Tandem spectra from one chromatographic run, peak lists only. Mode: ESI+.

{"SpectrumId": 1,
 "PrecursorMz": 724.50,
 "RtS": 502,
 "x": [696.4332, 697.4310, 701.7864, 704.4354, 705.4196, 706.4069, 707.4119, 708.4219, 709.4109, 709.7780, 712.4300, 713.3367, 714.3564, 715.3271, 719.4102, 720.7682, 721.4318, 722.4211],
 "abundance": [197, 198, 239, 181, 343, 264, 252, 304, 231, 235, 215, 999, 366, 190, 198, 183, 359, 316]}

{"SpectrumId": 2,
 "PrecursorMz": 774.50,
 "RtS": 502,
 "x": [752.4427, 752.9611, 753.4584, 753.9537, 757.7259, 758.0526, 759.9666, 760.9551, 761.4594, 761.7978, 761.9566, 762.4551, 766.4730, 766.7994, 767.1414, 767.4650, 771.9469, 772.4390],
 "abundance": [401, 999, 809, 499, 324, 415, 336, 500, 795, 397, 351, 365, 500, 426, 345, 569, 349, 357]}

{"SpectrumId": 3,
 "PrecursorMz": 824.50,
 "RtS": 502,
 "x": [802.4343, 803.4729, 803.8256, 805.4724, 807.4948, 808.4929, 808.9958, 809.4907, 810.4944, 811.5047, 812.4526, 815.4937, 816.4893, 816.9898, 817.4925, 817.9893, 819.4082, 824.4915],
 "abundance": [301, 350, 283, 347, 283, 947, 999, 485, 939, 404, 330, 303, 914, 687, 598, 327, 457, 369]}

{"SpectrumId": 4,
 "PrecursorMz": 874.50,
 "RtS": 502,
 "x": [851.4993, 854.4781, 855.4891, 857.4485, 861.4763, 862.4796, 863.0189, 863.4142, 864.0280, 864.4367, 864.5285, 865.0244, 865.4511, 866.4681, 870.5148, 871.0297, 872.0306, 872.5223],
 "abundance": [262, 308, 290, 214, 268, 466, 208, 999, 585, 580, 768, 487, 305, 242, 266, 277, 672, 582]}

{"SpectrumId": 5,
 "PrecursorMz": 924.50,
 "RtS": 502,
 "x": [898.5530, 902.0132, 902.5097, 902.9982, 903.5095, 904.5479, 905.0358, 905.5354, 907.2208, 910.0060, 910.5212, 911.0259, 911.5441, 919.0628, 919.5670, 920.0724, 920.5696, 921.5738],
 "abundance": [315, 400, 571, 497, 497, 340, 424, 412, 321, 347, 407, 378, 371, 353, 999, 924, 986, 680]}

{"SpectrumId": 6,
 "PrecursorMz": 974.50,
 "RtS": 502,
 "x": [950.5701, 951.5337, 952.5318, 953.5095, 957.5444, 958.0498, 958.5452, 959.0480, 959.5394, 960.0797, 960.5462, 961.0935, 961.5624, 964.7332, 965.5199, 966.5497, 967.0421, 967.5177],
 "abundance": [208, 178, 239, 168, 383, 204, 526, 260, 999, 216, 891, 169, 435, 180, 164, 277, 286, 250]}

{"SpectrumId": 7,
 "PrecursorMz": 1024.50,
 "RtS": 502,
 "x": [975.0766, 983.5881, 984.0936, 1001.0766, 1001.5792, 1002.5743, 1005.0812, 1005.5773, 1006.0737, 1007.5779, 1010.5952, 1013.0577, 1013.5734, 1014.0649, 1014.5734, 1015.5892, 1016.0939, 1021.5408],
 "abundance": [415, 612, 403, 472, 592, 605, 632, 999, 527, 487, 528, 831, 780, 477, 661, 834, 503, 688]}

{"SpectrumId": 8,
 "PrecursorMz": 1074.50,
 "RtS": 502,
 "x": [1053.5671, 1054.6373, 1055.6227, 1056.6007, 1057.6152, 1058.3987, 1059.4069, 1060.3824, 1061.1227, 1065.6240, 1067.5986, 1068.6094, 1070.6145, 1071.0437, 1071.2941, 1071.5553, 1071.6219, 1071.7859],
 "abundance": [158, 456, 261, 184, 203, 999, 703, 393, 125, 133, 156, 154, 342, 244, 258, 250, 126, 126]}

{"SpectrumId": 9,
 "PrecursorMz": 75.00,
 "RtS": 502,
 "x": [53.0005, 53.0397, 55.0520, 56.0463, 59.0519, 60.0560, 60.0772, 61.0252, 61.0356, 69.0434, 70.0628, 71.0498, 72.0422, 72.0778],
 "abundance": [65, 31, 52, 32, 999, 45, 44, 37, 103, 160, 78, 43, 32, 56]}

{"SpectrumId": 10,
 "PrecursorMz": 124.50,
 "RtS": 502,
 "x": [55.0543, 58.0653, 59.0481, 59.0722, 65.0386, 70.0646, 72.0800, 73.0639, 77.0379, 79.0543, 81.0708, 93.0555, 114.0663, 116.0643, 118.0850, 119.0860, 120.0806, 121.0253],
 "abundance": [63, 567, 152, 203, 155, 83, 113, 54, 85, 86, 59, 51, 54, 88, 999, 88, 74, 82]}

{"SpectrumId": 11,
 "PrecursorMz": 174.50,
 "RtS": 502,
 "x": [59.0507, 91.0538, 93.0657, 97.9666, 105.0695, 107.0494, 115.0549, 117.0581, 118.0851, 130.0651, 135.0446, 135.0970, 149.0214, 157.0894, 162.1125, 163.0381, 170.1069, 171.1082],
 "abundance": [302, 310, 332, 303, 294, 385, 359, 342, 396, 305, 612, 411, 862, 455, 999, 366, 311, 325]}

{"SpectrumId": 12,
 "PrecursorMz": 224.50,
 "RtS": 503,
 "x": [77.0383, 91.0538, 93.0697, 105.0010, 115.0582, 143.0546, 149.0242, 159.0655, 161.0641, 162.0667, 165.0553, 169.0969, 204.1050, 205.1601, 206.1589, 214.0973, 217.1080, 220.1803],
 "abundance": [66, 69, 75, 999, 79, 96, 237, 97, 865, 83, 92, 69, 105, 330, 75, 105, 129, 136]}

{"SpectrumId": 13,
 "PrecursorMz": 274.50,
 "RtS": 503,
 "x": [57.0685, 104.9992, 130.0365, 149.0223, 150.0239, 161.0622, 205.0855, 227.0720, 233.0849, 250.1104, 251.1138, 265.9805, 267.9774, 272.0933],
 "abundance": [32, 202, 39, 999, 98, 133, 58, 36, 33, 69, 38, 46, 45, 114]}

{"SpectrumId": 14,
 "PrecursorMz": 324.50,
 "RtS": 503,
 "x": [89.0580, 133.0856, 155.0691, 173.0847, 175.0963, 177.1103, 195.1213, 227.1145, 228.1064, 255.1066, 273.1215, 274.1178, 287.1363, 301.1393, 315.1346, 316.1375, 316.1791, 316.6803],
 "abundance": [509, 559, 208, 183, 158, 180, 158, 234, 177, 336, 999, 245, 192, 162, 827, 236, 617, 189]}

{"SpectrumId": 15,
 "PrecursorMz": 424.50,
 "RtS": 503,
 "x": [89.0576, 133.0851, 177.1111, 207.0336, 221.0847, 255.1207, 295.0985, 391.2209, 395.2294, 396.7557, 399.2421, 400.2534, 405.7585, 406.2624, 409.1839, 413.2341, 414.2435, 415.2428],
 "abundance": [539, 610, 414, 469, 551, 350, 293, 355, 289, 329, 531, 341, 687, 293, 679, 999, 295, 643]}

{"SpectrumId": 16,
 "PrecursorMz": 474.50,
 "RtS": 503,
 "x": [133.0867, 221.0841, 341.0173, 342.0165, 429.0916, 430.0905, 445.1203, 446.1201, 447.1393, 451.1975, 452.2862, 453.2141, 453.3423, 455.2502, 459.2825, 461.2935, 462.1466, 472.2826],
 "abundance": [306, 270, 999, 327, 760, 338, 905, 322, 290, 340, 286, 490, 838, 264, 648, 742, 266, 286]}

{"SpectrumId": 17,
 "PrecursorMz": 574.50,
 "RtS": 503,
 "x": [89.0591, 133.0851, 177.1111, 221.1375, 265.1633, 543.3010, 547.3330, 548.3359, 549.3361, 560.3281, 561.3251, 564.3574, 565.3638, 566.3651, 569.3156, 570.3184, 571.3316, 572.3644],
 "abundance": [130, 289, 165, 63, 52, 96, 812, 281, 93, 89, 65, 999, 568, 203, 483, 147, 78, 57]}

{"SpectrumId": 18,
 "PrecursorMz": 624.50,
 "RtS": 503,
 "x": [89.0598, 133.0859, 155.0709, 177.1123, 587.3282, 588.3314, 589.3335, 591.3564, 604.3541, 605.3601, 606.3632, 608.3857, 609.3145, 609.3835, 610.1847, 610.3208, 613.3539, 620.8925],
 "abundance": [137, 383, 129, 216, 939, 324, 105, 260, 999, 433, 165, 674, 313, 214, 157, 117, 278, 124]}

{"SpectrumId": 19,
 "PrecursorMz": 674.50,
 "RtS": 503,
 "x": [650.3955, 653.3386, 654.3402, 669.3122, 670.3157, 671.3159, 672.3159],
 "abundance": [47, 210, 80, 999, 311, 154, 48]}

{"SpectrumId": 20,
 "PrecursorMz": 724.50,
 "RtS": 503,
 "x": [697.4297, 700.4246, 701.4293, 701.7838, 705.4218, 706.4139, 707.4127, 708.4130, 709.7803, 710.2820, 710.4396, 710.7784, 713.3340, 714.3539, 715.3439, 716.4199, 721.4196, 722.4274],
 "abundance": [311, 236, 202, 322, 429, 215, 213, 316, 378, 226, 240, 207, 999, 294, 251, 339, 364, 338]}

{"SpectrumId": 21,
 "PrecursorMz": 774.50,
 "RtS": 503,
 "x": [751.9529, 752.4521, 752.9686, 753.4619, 753.9693, 754.4603, 758.3951, 759.4311, 760.9601, 761.4673, 761.8111, 762.1437, 762.4634, 766.4687, 766.8032, 767.1355, 767.4763, 772.4586],
 "abundance": [307, 470, 999, 932, 364, 363, 344, 348, 672, 957, 402, 326, 456, 830, 360, 518, 407, 364]}

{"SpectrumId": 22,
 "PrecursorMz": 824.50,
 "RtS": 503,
 "x": [792.4803, 804.4727, 807.4860, 807.9812, 808.4943, 808.8263, 808.9988, 809.4963, 810.4995, 811.5164, 814.4823, 815.4939, 816.4935, 816.9991, 817.4910, 818.4854, 820.4122, 824.4971],
 "abundance": [266, 392, 312, 244, 999, 249, 656, 547, 677, 400, 254, 286, 544, 454, 364, 407, 265, 247]}

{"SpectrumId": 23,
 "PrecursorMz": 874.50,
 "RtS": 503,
 "x": [850.5107, 853.4725, 854.4700, 855.5056, 857.4913, 862.5048, 863.0128, 863.4304, 863.5252, 864.0292, 864.4311, 864.5253, 865.0311, 865.5312, 869.8505, 870.5217, 872.0306, 872.5239],
 "abundance": [264, 260, 225, 342, 211, 312, 356, 700, 212, 832, 243, 999, 413, 258, 223, 270, 710, 616]}

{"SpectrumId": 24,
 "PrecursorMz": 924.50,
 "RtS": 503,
 "x": [902.0063, 902.5094, 903.5229, 904.0168, 904.5353, 905.5427, 907.5351, 909.5324, 910.4900, 911.0405, 913.5234, 915.5323, 919.0690, 919.5651, 920.0690, 920.5720, 921.5776, 922.0187],
 "abundance": [305, 541, 281, 309, 291, 342, 291, 343, 306, 339, 334, 264, 317, 999, 844, 833, 473, 284]}

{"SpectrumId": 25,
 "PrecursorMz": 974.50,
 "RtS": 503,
 "x": [947.0565, 950.5536, 951.0621, 951.5389, 953.5703, 954.0385, 957.5399, 958.0447, 958.5308, 959.0471, 959.5412, 960.5535, 961.0653, 961.5569, 962.5695, 966.5304, 969.4816, 971.5834],
 "abundance": [336, 317, 371, 318, 406, 405, 596, 379, 476, 476, 999, 578, 305, 477, 352, 422, 403, 314]}

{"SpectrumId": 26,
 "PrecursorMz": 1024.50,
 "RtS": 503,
 "x": [983.6005, 984.1131, 1004.3762, 1005.0942, 1005.5858, 1006.0884, 1007.0860, 1008.0583, 1011.6010, 1012.5807, 1013.0741, 1013.5677, 1014.0532, 1014.5768, 1015.0838, 1015.5858, 1020.5641, 1021.5899],
 "abundance": [463, 561, 506, 624, 694, 625, 596, 510, 624, 556, 497, 985, 999, 895, 698, 599, 613, 928]}

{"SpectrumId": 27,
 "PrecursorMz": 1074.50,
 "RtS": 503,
 "x": [1053.5726, 1054.6157, 1055.6427, 1056.6147, 1057.5674, 1058.4006, 1059.4041, 1060.4032, 1060.6171, 1061.1168, 1061.6080, 1069.6140, 1070.6122, 1071.0444, 1071.2942, 1071.5348, 1072.0454, 1072.6160],
 "abundance": [176, 479, 247, 254, 130, 999, 665, 212, 196, 168, 147, 131, 285, 170, 235, 323, 139, 156]}

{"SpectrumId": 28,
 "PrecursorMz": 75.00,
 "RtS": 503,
 "x": [53.0027, 55.0541, 58.0289, 58.9922, 59.0495, 60.0442, 60.0539, 60.0780, 60.9850, 61.0369, 68.0485, 69.0422, 70.0669, 72.0797, 73.0619],
 "abundance": [157, 41, 42, 39, 999, 77, 86, 48, 38, 187, 40, 289, 82, 62, 126]}

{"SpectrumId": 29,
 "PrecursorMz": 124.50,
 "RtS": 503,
 "x": [55.0548, 56.0494, 58.0653, 59.0500, 59.0720, 65.0387, 70.0660, 72.0817, 73.0638, 77.0384, 102.0408, 109.0082, 114.0651, 114.0873, 117.0603, 118.0880, 119.0892, 121.0294],
 "abundance": [55, 61, 609, 164, 210, 106, 66, 67, 58, 71, 56, 66, 48, 61, 61, 999, 95, 98]}

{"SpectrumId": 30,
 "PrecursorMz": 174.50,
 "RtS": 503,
 "x": [59.0491, 77.0384, 103.0441, 105.0701, 107.0507, 115.0690, 130.0696, 133.0674, 135.0449, 135.0944, 145.0947, 149.0241, 153.1211, 159.0779, 161.0976, 162.1145, 163.0400, 171.1490],
 "abundance": [195, 302, 246, 179, 327, 205, 257, 299, 622, 249, 203, 454, 180, 206, 200, 999, 268, 228]}

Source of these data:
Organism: Homo sapiens
MS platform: TripleTOF 5600+
Clinical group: NASH with hepatocellular carcinoma
Material: serum
Method: SWATH positive mode
Data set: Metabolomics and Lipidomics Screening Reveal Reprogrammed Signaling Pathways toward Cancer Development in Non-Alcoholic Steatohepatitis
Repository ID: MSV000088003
